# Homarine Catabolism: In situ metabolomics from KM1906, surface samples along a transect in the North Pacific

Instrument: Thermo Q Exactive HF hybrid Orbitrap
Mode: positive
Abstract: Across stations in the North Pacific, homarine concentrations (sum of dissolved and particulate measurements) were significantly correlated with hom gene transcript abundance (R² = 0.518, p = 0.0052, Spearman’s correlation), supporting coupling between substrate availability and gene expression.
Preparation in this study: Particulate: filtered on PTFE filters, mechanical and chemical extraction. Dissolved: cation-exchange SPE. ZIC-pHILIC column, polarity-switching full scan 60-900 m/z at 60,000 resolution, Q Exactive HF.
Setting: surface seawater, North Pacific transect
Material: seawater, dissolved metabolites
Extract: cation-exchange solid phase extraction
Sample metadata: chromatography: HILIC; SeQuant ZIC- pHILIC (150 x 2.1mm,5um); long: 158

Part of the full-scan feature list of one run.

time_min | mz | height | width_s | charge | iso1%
4.55 | 240.055 | 1.6e4 | 30 | - | -
4.55 | 239.149 | 1.5e4 | 14 | - | -
4.57 | 140.071 | 4.5e4 | 36 | - | -
4.57 | 106.066 | 2.4e4 | 22 | - | -
4.57 | 180.102 | 1.7e4 | 52 | - | -
4.57 | 108.045 | 1.7e4 | 14 | - | -
4.57 | 334.945 | 1.6e4 | 43 | - | -
4.57 | 198.022 | 1.6e4 | 19 | - | -
4.58 | 273.089 | 6.8e4 | 35 | - | -
4.58 | 152.034 | 2.6e4 | 20 | - | -
4.58 | 339.088 | 2.5e4 | 20 | - | -
4.58 | 130.109 | 2.3e4 | 13 | - | -
4.58 | 432.239 | 2.1e4 | 21 | - | -
4.58 | 288.254 | 1.6e4 | 17 | - | -
4.58 | 148.039 | 1.6e4 | 28 | - | -
4.58 | 252.123 | 1.5e4 | 15 | - | -
4.60 | 170.045 | 6.5e4 | 22 | - | -
4.60 | 438.379 | 1.9e4 | 162 | - | -
4.60 | 209.154 | 1.8e4 | 11 | - | -
4.61 | 187.999 | 7.0e4 | 19 | - | -
4.61 | 111.067 | 3.8e4 | 21 | - | -
4.61 | 189.998 | 3.0e4 | 17 | - | -
4.61 | 123.041 | 2.6e4 | 9 | - | -
4.61 | 183.186 | 2.4e4 | 26 | - | -
4.61 | 153.077 | 1.8e4 | 7 | - | -
4.61 | 126.092 | 1.7e4 | 7 | - | -
4.61 | 278.203 | 1.6e4 | 19 | - | -
4.63 | 141.113 | 3.8e4 | 7 | - | -
4.63 | 186.009 | 1.8e4 | 21 | - | -
4.63 | 213.114 | 1.7e4 | 30 | - | -
4.64 | 246.134 | 3.3e4 | 29 | - | -
4.64 | 150.085 | 3.1e4 | 38 | - | -
4.64 | 314.148 | 2.3e4 | 36 | - | -
4.64 | 86.049 | 1.9e4 | 15 | - | -
4.64 | 482.406 | 1.5e4 | 9 | - | -
4.66 | 167.082 | 1.9e4 | 36 | - | -
4.67 | 187.127 | 2.4e4 | 29 | - | -
4.67 | 275.278 | 1.8e4 | 36 | - | -
4.67 | 304.248 | 1.6e4 | 15 | - | -
4.69 | 227.620 | 1.7e4 | 37 | - | -
4.69 | 158.081 | 1.6e4 | 10 | - | -
4.71 | 230.085 | 1.9e4 | 40 | - | -
4.72 | 133.064 | 1.6e4 | 11 | - | -
4.74 | 240.919 | 1.9e4 | 62 | - | -
4.74 | 170.154 | 1.7e4 | 27 | - | -
4.75 | 268.104 | 3.0e4 | 20 | - | -
4.75 | 134.118 | 2.2e4 | 36 | - | -
4.75 | 343.154 | 2.1e4 | 99 | - | -
4.75 | 340.349 | 2.0e4 | 57 | - | -
4.77 | 125.082 | 1.8e4 | 49 | - | -
4.78 | 182.081 | 1.7e4 | 16 | - | -
4.78 | 381.384 | 1.6e4 | 73 | - | -
4.80 | 163.050 | 4.5e4 | 47 | - | -
4.81 | 146.081 | 2.4e4 | 50 | - | -
4.81 | 278.212 | 1.8e4 | 60 | - | -
4.83 | 141.047 | 5.8e4 | 29 | - | -
4.83 | 181.122 | 1.7e4 | 9 | - | -
4.83 | 552.872 | 1.6e4 | 8 | - | -
4.83 | 264.160 | 1.6e4 | 13 | - | -
4.83 | 141.984 | 1.6e4 | 15 | - | -
4.85 | 141.114 | 7.4e4 | 12 | - | -
4.85 | 189.149 | 2.0e4 | 9 | - | -
4.85 | 212.165 | 1.7e4 | 29 | - | -
4.86 | 170.081 | 2.1e4 | 23 | - | -
4.86 | 243.207 | 2.1e4 | 169 | - | -
4.86 | 240.232 | 1.8e4 | 20 | - | -
4.86 | 218.937 | 1.7e4 | 39 | - | -
4.86 | 208.118 | 1.5e4 | 20 | - | -
4.86 | 262.238 | 1.5e4 | 13 | - | -
4.88 | 391.961 | 1.7e4 | 26 | - | -
4.88 | 202.144 | 1.7e4 | 9 | - | -
4.88 | 227.201 | 1.6e4 | 28 | - | -
4.89 | 216.095 | 2.5e4 | 21 | - | -
4.89 | 218.073 | 2.5e4 | 36 | - | -
4.91 | 356.280 | 2.0e4 | 45 | - | -
4.91 | 91.051 | 2.0e4 | 27 | - | -
4.91 | 154.086 | 1.8e4 | 11 | - | -
4.94 | 258.280 | 1.7e4 | 31 | - | -
4.94 | 181.015 | 1.5e4 | 8 | - | -
4.96 | 196.091 | 3.2e4 | 42 | - | -
4.96 | 268.155 | 1.7e4 | 18 | - | -
4.96 | 437.346 | 1.6e4 | 15 | - | -
4.97 | 258.170 | 4.7e4 | 26 | - | -
4.97 | 367.332 | 1.7e4 | 20 | - | -
4.97 | 171.186 | 1.6e4 | 15 | - | -
4.97 | 497.970 | 1.6e4 | 28 | - | -
4.99 | 100.040 | 1.8e4 | 77 | - | -
4.99 | 210.076 | 1.6e4 | 13 | - | -
4.99 | 482.406 | 1.5e4 | 11 | - | -
5.02 | 330.264 | 1.6e4 | 22 | - | -
5.03 | 141.114 | 7.5e4 | 10 | - | -
5.03 | 401.888 | 2.3e4 | 46 | - | -
5.03 | 117.139 | 2.1e4 | 36 | - | -
5.03 | 198.022 | 2.1e4 | 14 | - | -
5.03 | 230.085 | 1.7e4 | 16 | - | -
5.05 | 196.957 | 3.1e4 | 25 | - | -
5.05 | 313.176 | 3.0e4 | 66 | - | -
5.05 | 218.212 | 2.4e4 | 25 | - | -
5.05 | 273.254 | 2.2e4 | 50 | - | -
5.05 | 249.185 | 1.7e4 | 12 | - | -
5.05 | 213.065 | 1.6e4 | 36 | - | -
5.05 | 153.077 | 1.5e4 | 5 | - | -
5.05 | 552.872 | 1.5e4 | 10 | - | -
5.05 | 145.170 | 1.5e4 | 14 | - | -
5.06 | 194.959 | 3.3e4 | 23 | - | -
5.06 | 191.128 | 1.8e4 | 23 | - | -
5.06 | 130.967 | 1.7e4 | 15 | - | -
5.06 | 153.102 | 1.6e4 | 9 | - | -
5.06 | 179.064 | 1.5e4 | 14 | - | -
5.09 | 306.181 | 1.6e4 | 16 | - | -
5.09 | 65.027 | 1.6e4 | 12 | - | -
5.11 | 114.067 | 5.3e4 | 28 | - | -
5.11 | 172.884 | 2.8e4 | 14 | - | -
5.11 | 147.959 | 1.8e4 | 8 | - | -
5.11 | 195.960 | 1.7e4 | 8 | - | -
5.13 | 112.062 | 7.1e4 | 18 | - | -
5.13 | 411.056 | 1.7e4 | 78 | - | -
5.14 | 104.037 | 1.7e4 | 20 | - | -
5.14 | 67.030 | 1.7e4 | 21 | - | -
5.14 | 275.176 | 1.7e4 | 21 | - | -
5.14 | 106.066 | 1.6e4 | 11 | - | -
5.14 | 183.030 | 1.6e4 | 7 | - | -
5.16 | 163.108 | 2.7e4 | 30 | - | -
5.16 | 154.086 | 1.7e4 | 11 | - | -
5.16 | 270.038 | 1.6e4 | 6 | - | -
5.16 | 408.369 | 1.6e4 | 18 | - | -
5.17 | 143.083 | 7.0e4 | 5 | - | -
5.17 | 151.110 | 2.0e4 | 17 | - | -
5.17 | 184.038 | 1.7e4 | 28 | - | -
5.17 | 128.071 | 1.7e4 | 24 | - | -
5.17 | 88.096 | 1.5e4 | 17 | - | -
5.19 | 311.149 | 2.0e4 | 43 | - | -
5.19 | 166.087 | 1.6e4 | 34 | - | -
5.19 | 316.285 | 1.5e4 | 11 | - | -
5.20 | 84.058 | 3.1e4 | 42 | - | -
5.20 | 153.091 | 1.5e4 | 17 | - | -
5.22 | 193.134 | 2.3e4 | 152 | - | -
5.22 | 182.081 | 1.9e4 | 20 | - | -
5.23 | 312.229 | 4.6e4 | 36 | - | -
5.23 | 602.083 | 2.4e4 | 18 | - | -
5.23 | 117.066 | 2.0e4 | 21 | - | -
5.23 | 140.011 | 2.0e4 | 25 | - | -
5.23 | 148.039 | 2.0e4 | 19 | - | -
5.23 | 178.986 | 1.6e4 | 17 | - | -
5.23 | 400.992 | 1.6e4 | 6 | - | -
5.25 | 262.172 | 6.6e4 | 22 | - | -
5.25 | 116.053 | 3.1e4 | 47 | - | -
5.25 | 186.953 | 1.9e4 | 50 | - | -
5.25 | 197.154 | 1.5e4 | 7 | - | -
5.27 | 159.157 | 1.7e4 | 11 | - | -
5.27 | 330.265 | 1.6e4 | 6 | - | -
5.28 | 255.075 | 2.7e4 | 14 | - | -
5.28 | 394.353 | 2.3e4 | 10 | - | -
5.30 | 680.481 | 3.5e4 | 11 | - | -
5.30 | 385.976 | 2.9e4 | 23 | - | -
5.30 | 343.154 | 2.3e4 | 32 | - | -
5.30 | 136.051 | 2.2e4 | 10 | - | -
5.30 | 234.134 | 2.1e4 | 9 | - | -
5.30 | 60.058 | 2.0e4 | 30 | - | -
5.30 | 246.134 | 1.7e4 | 14 | - | -
5.30 | 384.146 | 1.6e4 | 38 | - | -
5.31 | 93.041 | 6.0e4 | 400 | - | -
5.31 | 123.941 | 3.2e4 | 24 | - | -
5.31 | 258.120 | 2.8e4 | 11 | - | -
5.31 | 432.128 | 2.5e4 | 8 | - | -
5.31 | 485.866 | 2.5e4 | 12 | - | -
5.31 | 460.270 | 2.1e4 | 55 | - | -
5.31 | 213.094 | 2.0e4 | 12 | - | -
5.31 | 230.175 | 1.7e4 | 9 | - | -
5.33 | 277.922 | 6.9e4 | 31 | - | -
5.33 | 343.296 | 5.7e4 | 151 | - | -
5.33 | 234.186 | 4.3e4 | 302 | - | -
5.33 | 197.097 | 3.8e4 | 18 | - | -
5.33 | 409.052 | 3.0e4 | 25 | - | -
5.33 | 219.048 | 2.3e4 | 11 | - | -
5.33 | 378.906 | 2.2e4 | 13 | - | -
5.33 | 228.123 | 2.2e4 | 72 | - | -
5.33 | 371.327 | 2.0e4 | 32 | - | -
5.34 | 425.267 | 2.3e4 | 21 | - | -
5.34 | 302.306 | 2.1e4 | 96 | - | -
5.34 | 123.117 | 1.9e4 | 20 | - | -
5.36 | 82.053 | 5.3e4 | 150 | - | -
5.36 | 360.181 | 3.0e4 | 31 | - | -
5.36 | 193.002 | 3.0e4 | 29 | - | -
5.36 | 493.328 | 2.9e4 | 12 | - | -
5.36 | 107.086 | 2.1e4 | 60 | - | -
5.36 | 226.107 | 2.1e4 | 16 | - | -
5.36 | 347.150 | 2.0e4 | 15 | - | -
5.36 | 181.122 | 1.8e4 | 28 | - | -
5.36 | 184.003 | 1.8e4 | 5 | - | -
5.37 | 131.043 | 7.4e4 | 29 | - | -
5.37 | 105.045 | 4.8e4 | 25 | - | -
5.37 | 91.124 | 4.6e4 | 13 | - | -
5.37 | 140.986 | 4.1e4 | 8 | - | -
5.37 | 239.096 | 3.2e4 | 21 | - | -
5.37 | 104.107 | 3.0e4 | 8 | - | -
5.37 | 648.235 | 2.8e4 | 9 | - | -
5.39 | 300.998 | 6.9e4 | 28 | - | -
5.39 | 358.202 | 6.6e4 | 220 | - | -
5.39 | 420.332 | 4.7e4 | 128 | - | -
5.39 | 388.212 | 4.1e4 | 34 | - | -
5.39 | 93.045 | 3.7e4 | 331 | - | -
5.39 | 362.900 | 3.4e4 | 34 | - | -
5.39 | 141.507 | 3.3e4 | 12 | - | -
5.39 | 264.160 | 3.0e4 | 10 | - | -
5.39 | 357.099 | 2.7e4 | 16 | - | -
5.39 | 140.985 | 2.5e4 | 6 | - | -
5.39 | 170.154 | 1.8e4 | 11 | - | -
5.40 | 579.007 | 1.9e4 | 14 | - | -
5.42 | 208.128 | 4.5e4 | 86 | - | -
5.42 | 78.034 | 3.6e4 | 16 | - | -
5.42 | 156.102 | 2.5e4 | 63 | - | -
5.43 | 285.201 | 7.0e4 | 93 | - | -
5.43 | 88.096 | 2.0e4 | 5 | - | -
5.43 | 105.070 | 1.7e4 | 5 | - | -
5.45 | 84.058 | 3.9e4 | 15 | - | -
5.45 | 512.086 | 2.7e4 | 5 | - | -
5.46 | 148.994 | 6.3e4 | 38 | - | -
5.46 | 161.096 | 6.2e4 | 210 | - | -
5.46 | 436.343 | 4.7e4 | 114 | - | -
5.46 | 367.094 | 4.2e4 | 7 | - | -
5.46 | 256.166 | 3.9e4 | 20 | - | -
5.46 | 77.039 | 2.7e4 | 17 | - | -
5.46 | 235.913 | 2.4e4 | 8 | - | -
5.48 | 235.081 | 2.5e4 | 11 | - | -
5.49 | 230.248 | 7.2e4 | 245 | - | -
5.49 | 404.033 | 4.8e4 | 36 | - | -
5.49 | 96.077 | 4.2e4 | 7 | - | -
5.49 | 191.164 | 2.6e4 | 6 | - | -
5.49 | 475.298 | 2.5e4 | 27 | - | -
5.51 | 216.021 | 6.7e4 | 28 | - | -
5.51 | 336.326 | 6.4e4 | 61 | - | -
5.51 | 165.125 | 2.2e4 | 8 | - | -
5.53 | 216.096 | 4.2e4 | 35 | - | -
5.53 | 229.073 | 3.8e4 | 22 | - | -
5.53 | 248.164 | 3.3e4 | 27 | - | -
5.53 | 129.103 | 2.6e4 | 8 | - | -
5.54 | 319.055 | 5.3e4 | 45 | - | -
5.54 | 105.045 | 4.6e4 | 20 | - | -
5.54 | 398.994 | 3.5e4 | 11 | - | -
5.54 | 134.118 | 2.9e4 | 28 | - | -
5.54 | 126.066 | 2.7e4 | 32 | - | -
5.54 | 485.866 | 2.5e4 | 12 | - | -
5.56 | 144.087 | 3.7e4 | 18 | - | -
5.56 | 84.057 | 3.7e4 | 14 | - | -
5.56 | 127.087 | 2.6e4 | 14 | - | -
5.57 | 354.051 | 5.2e4 | 43 | - | -
5.57 | 450.185 | 4.7e4 | 17 | - | -
5.57 | 206.140 | 4.3e4 | 16 | - | -
5.57 | 106.053 | 4.1e4 | 19 | - | -
5.57 | 60.058 | 2.5e4 | 6 | - | -
5.59 | 144.081 | 5.4e4 | 19 | - | -
5.59 | 110.072 | 3.8e4 | 6 | - | -
5.59 | 399.109 | 3.5e4 | 36 | - | -
5.60 | 120.056 | 5.1e4 | 6 | - | -
5.60 | 96.056 | 4.0e4 | 17 | - | -
5.60 | 107.061 | 3.5e4 | 24 | - | -
5.60 | 193.134 | 3.0e4 | 14 | - | -
5.62 | 133.106 | 4.2e4 | 15 | - | -
5.62 | 91.042 | 4.1e4 | 31 | - | -
5.62 | 164.136 | 3.2e4 | 41 | - | -
5.62 | 302.306 | 3.2e4 | 4 | - | -
5.62 | 116.053 | 2.1e4 | 9 | - | -
5.63 | 95.086 | 4.6e4 | 38 | - | -
5.63 | 98.985 | 4.5e4 | 48 | - | -
5.63 | 182.109 | 3.8e4 | 6 | - | -
5.63 | 141.198 | 3.4e4 | 14 | - | -
5.65 | 141.508 | 7.0e4 | 18 | - | -
5.65 | 138.066 | 3.5e4 | 9 | - | -
5.65 | 97.051 | 3.3e4 | 25 | - | -
5.66 | 227.617 | 5.8e4 | 21 | - | -
5.66 | 384.359 | 4.0e4 | 37 | - | -
5.66 | 85.052 | 3.4e4 | 6 | - | -
5.66 | 127.051 | 3.3e4 | 27 | - | -
5.66 | 186.197 | 3.2e4 | 11 | - | -
5.68 | 290.269 | 6.8e4 | 166 | - | -
5.68 | 226.160 | 6.3e4 | 30 | - | -
5.68 | 492.324 | 5.9e4 | 189 | - | -
5.68 | 78.034 | 4.3e4 | 11 | - | -
5.68 | 151.091 | 3.7e4 | 25 | - | -
5.68 | 113.071 | 2.4e4 | 10 | - | -
5.69 | 424.264 | 6.0e4 | 168 | - | -
5.69 | 289.249 | 4.0e4 | 28 | - | -
5.69 | 273.254 | 2.8e4 | 29 | - | -
5.69 | 358.234 | 2.7e4 | 8 | - | -
5.69 | 123.518 | 2.7e4 | 15 | - | -
5.71 | 315.301 | 5.2e4 | 115 | - | -
5.71 | 139.988 | 4.8e4 | 52 | - | -
5.71 | 313.176 | 3.4e4 | 23 | - | -
5.71 | 248.164 | 2.9e4 | 35 | - | -
5.71 | 398.994 | 2.9e4 | 8 | - | -
5.72 | 708.512 | 4.8e4 | 29 | - | -
5.72 | 131.163 | 3.9e4 | 51 | - | -
5.74 | 91.030 | 7.2e4 | 59 | - | -
5.74 | 200.133 | 5.8e4 | 26 | - | -
5.74 | 106.053 | 3.4e4 | 6 | - | -
5.75 | 96.077 | 5.0e4 | 22 | - | -
5.75 | 144.087 | 3.8e4 | 11 | - | -
5.75 | 104.108 | 2.3e4 | 8 | - | -
5.77 | 288.290 | 4.3e4 | 42 | - | -
5.77 | 78.035 | 4.1e4 | 10 | - | -
5.77 | 354.099 | 3.6e4 | 19 | - | -
5.77 | 225.135 | 3.4e4 | 27 | - | -
5.79 | 134.090 | 6.8e4 | 17 | - | -
5.79 | 73.066 | 3.1e4 | 30 | - | -
5.80 | 84.058 | 3.4e4 | 21 | - | -
5.80 | 113.079 | 3.0e4 | 35 | - | -
5.80 | 332.186 | 2.7e4 | 7 | - | -
5.83 | 73.085 | 4.3e4 | 6 | - | -
5.83 | 164.136 | 4.3e4 | 9 | - | -
5.83 | 133.084 | 3.5e4 | 18 | - | -
5.83 | 185.165 | 3.3e4 | 43 | - | -
5.83 | 324.217 | 3.0e4 | 37 | - | -
5.83 | 218.212 | 2.1e4 | 47 | - | -
5.85 | 220.133 | 7.1e4 | 431 | - | -
5.85 | 313.996 | 5.5e4 | 120 | - | -
5.85 | 398.375 | 3.0e4 | 20 | - | -
5.85 | 399.109 | 3.0e4 | 12 | - | -
5.85 | 65.027 | 2.4e4 | 14 | - | -
5.85 | 126.128 | 2.1e4 | 13 | - | -
5.86 | 105.045 | 3.9e4 | 46 | - | -
5.86 | 138.066 | 3.3e4 | 21 | - | -
5.86 | 388.212 | 3.2e4 | 15 | - | -
5.86 | 225.066 | 2.8e4 | 6 | - | -
5.86 | 114.067 | 2.6e4 | 26 | - | -
5.86 | 475.298 | 1.8e4 | 35 | - | -
5.88 | 318.028 | 4.2e4 | 43 | - | -
5.88 | 108.045 | 2.7e4 | 23 | - | -
5.88 | 151.097 | 2.2e4 | 89 | - | -
5.88 | 425.267 | 1.9e4 | 53 | - | -
5.88 | 311.149 | 1.7e4 | 62 | - | -
5.88 | 552.872 | 1.6e4 | 10 | - | -
5.89 | 141.508 | 4.2e4 | 5 | - | -
5.89 | 420.332 | 3.5e4 | 67 | - | -
5.89 | 360.181 | 3.0e4 | 33 | - | -
5.89 | 158.137 | 2.8e4 | 68 | - | -
5.89 | 343.154 | 2.2e4 | 6 | - | -
5.89 | 227.201 | 2.1e4 | 14 | - | -
5.89 | 233.915 | 2.1e4 | 61 | - | -
5.89 | 456.884 | 1.9e4 | 6 | - | -
5.91 | 125.091 | 5.7e4 | 94 | - | -
5.91 | 180.096 | 3.4e4 | 30 | - | -
5.91 | 187.127 | 2.4e4 | 7 | - | -
5.91 | 340.349 | 2.1e4 | 71 | - | -
5.91 | 460.270 | 2.0e4 | 8 | - | -
5.91 | 79.042 | 1.9e4 | 8 | - | -
5.92 | 181.123 | 2.6e4 | 6 | - | -
5.92 | 401.888 | 2.4e4 | 22 | - | -
5.92 | 165.139 | 2.0e4 | 71 | - | -
5.92 | 235.913 | 1.9e4 | 24 | - | -
5.92 | 121.072 | 1.9e4 | 6 | - | -
5.94 | 102.067 | 4.4e4 | 21 | - | -
5.94 | 156.150 | 3.4e4 | 31 | - | -
5.94 | 126.055 | 2.8e4 | 11 | - | -
5.94 | 398.994 | 2.7e4 | 16 | - | -
5.94 | 149.071 | 1.6e4 | 8 | - | -
5.96 | 77.039 | 2.4e4 | 12 | - | -
5.96 | 104.108 | 1.8e4 | 41 | - | -
5.99 | 422.870 | 2.0e4 | 13 | - | -
5.99 | 137.108 | 1.8e4 | 11 | - | -
5.99 | 133.064 | 1.7e4 | 38 | - | -
6.00 | 208.181 | 2.1e4 | 21 | - | -
6.00 | 384.146 | 1.9e4 | 12 | - | -
6.00 | 356.280 | 1.9e4 | 11 | - | -
6.00 | 88.096 | 1.8e4 | 8 | - | -
6.02 | 147.984 | 2.0e4 | 78 | - | -
6.02 | 178.123 | 1.9e4 | 42 | - | -
6.02 | 168.158 | 1.8e4 | 12 | - | -
6.02 | 438.379 | 1.8e4 | 37 | - | -
6.02 | 98.061 | 1.7e4 | 11 | - | -
6.02 | 170.129 | 1.5e4 | 8 | - | -
6.02 | 318.301 | 1.5e4 | 22 | - | -
6.03 | 195.027 | 5.9e4 | 39 | - | -
6.03 | 198.128 | 2.0e4 | 74 | - | -
6.03 | 227.612 | 1.5e4 | 10 | - | -
6.03 | 268.155 | 1.5e4 | 32 | - | -
6.05 | 126.055 | 2.6e4 | 5 | - | -
6.05 | 77.039 | 2.0e4 | 24 | - | -
6.07 | 169.123 | 2.5e4 | 27 | - | -
6.07 | 88.022 | 1.8e4 | 12 | - | -
6.07 | 183.169 | 1.5e4 | 16 | - | -
6.10 | 189.149 | 1.5e4 | 51 | - | -
6.10 | 399.395 | 1.5e4 | 8 | - | -
6.11 | 358.234 | 1.9e4 | 48 | - | -
6.11 | 246.243 | 1.7e4 | 33 | - | -
6.11 | 284.295 | 1.6e4 | 54 | - | -
6.13 | 359.205 | 1.9e4 | 17 | - | -
6.13 | 168.123 | 1.5e4 | 12 | - | -
6.14 | 101.080 | 2.1e4 | 35 | - | -
6.14 | 184.038 | 1.7e4 | 44 | - | -
6.16 | 107.071 | 3.1e4 | 104 | - | -
6.16 | 709.516 | 1.7e4 | 35 | - | -
6.17 | 552.872 | 1.6e4 | 14 | - | -
6.19 | 84.058 | 3.1e4 | 48 | - | -
6.19 | 262.238 | 1.8e4 | 40 | - | -
6.19 | 88.096 | 1.6e4 | 17 | - | -
6.21 | 140.082 | 1.7e4 | 7 | - | -
6.21 | 521.359 | 1.7e4 | 50 | - | -
6.21 | 159.031 | 1.6e4 | 23 | - | -
6.22 | 411.057 | 1.7e4 | 5 | - | -
